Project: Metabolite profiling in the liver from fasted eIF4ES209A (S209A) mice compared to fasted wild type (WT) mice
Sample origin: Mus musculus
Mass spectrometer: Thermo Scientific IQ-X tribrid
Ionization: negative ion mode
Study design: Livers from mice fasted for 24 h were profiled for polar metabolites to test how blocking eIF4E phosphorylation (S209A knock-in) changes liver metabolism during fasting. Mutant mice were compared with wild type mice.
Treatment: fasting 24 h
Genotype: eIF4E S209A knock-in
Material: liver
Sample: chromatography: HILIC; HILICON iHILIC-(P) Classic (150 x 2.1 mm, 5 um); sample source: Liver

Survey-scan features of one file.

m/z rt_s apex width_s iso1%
256.236 1023 2.2e4 248 -
129.056 1023 1.9e4 249 -
113.024 1024 4.7e4 11 -
110.025 1024 2.2e4 249 -
235.170 1027 2.0e4 248 -
103.040 1029 8.2e4 19 -
92.025 1029 2.0e4 251 -
255.233 1030 1.2e5 248 -
212.075 1030 3.4e4 249 -
116.035 1030 2.9e4 71 -
115.076 1030 2.1e4 251 -
166.022 1030 1.9e4 230 -
111.020 1032 6.2e4 27 -
91.040 1035 3.6e4 207 -
94.993 1037 6.5e4 20 -
93.001 1038 2.4e5 6 -
166.054 1041 1.6e5 88 -
96.009 1041 4.4e4 9 -
74.025 1043 8.8e4 44 -
99.926 1043 3.4e4 232 -
115.004 1043 1.4e4 16 -
93.019 1045 1.9e4 6 -
102.020 1045 1.8e4 248 -
309.171 1045 1.6e4 245 -
92.022 1046 3.5e4 249 -
109.041 1046 2.0e4 249 -
163.061 1046 1.8e4 249 -
103.040 1048 8.2e4 9 -
281.248 1048 1.7e4 248 -
156.943 1049 1.6e4 191 -
135.045 1049 1.5e4 251 -
219.175 1051 2.7e4 249 -
94.001 1051 1.4e4 249 -
165.019 1054 1.9e5 238 -
91.030 1054 2.3e4 11 -
115.004 1054 1.5e4 19 -
97.041 1055 1.5e4 249 -
125.036 1057 2.7e4 251 -
87.009 1059 4.9e4 249 -
111.020 1060 5.9e4 13 -
142.051 1060 2.9e4 251 -
101.061 1062 1.7e4 248 -
308.186 1063 2.0e4 248 -
74.025 1065 8.5e4 28 -
147.030 1065 2.5e4 245 -
140.072 1065 1.5e4 226 -
113.024 1066 4.6e4 36 -
74.994 1066 3.2e4 227 -
239.140 1068 5.8e4 238 -
91.040 1068 3.9e4 42 -
87.045 1068 2.6e4 242 -
121.029 1070 9.3e4 246 -
237.124 1070 8.5e4 245 14
131.035 1070 2.9e4 13 -
93.019 1070 2.0e4 24 -
191.020 1070 1.7e4 241 -
93.001 1071 2.4e5 8 -
103.040 1071 8.4e4 19 -
166.054 1073 1.7e5 16 -
74.991 1073 5.2e4 251 -
123.045 1073 1.4e4 249 -
124.040 1074 4.5e4 249 -
279.233 1074 2.6e4 246 -
113.036 1074 1.6e4 249 -
111.020 1076 6.0e4 14 -
89.043 1076 3.0e4 251 -
91.030 1076 2.3e4 6 -
99.009 1076 1.4e4 8 -
101.025 1077 1.5e5 6 -
95.025 1077 2.1e4 251 -
169.098 1079 7.5e4 248 -
98.967 1079 3.3e4 44 -
122.025 1079 2.7e4 249 -
87.045 1079 2.5e4 9 -
115.004 1079 1.4e4 8 -
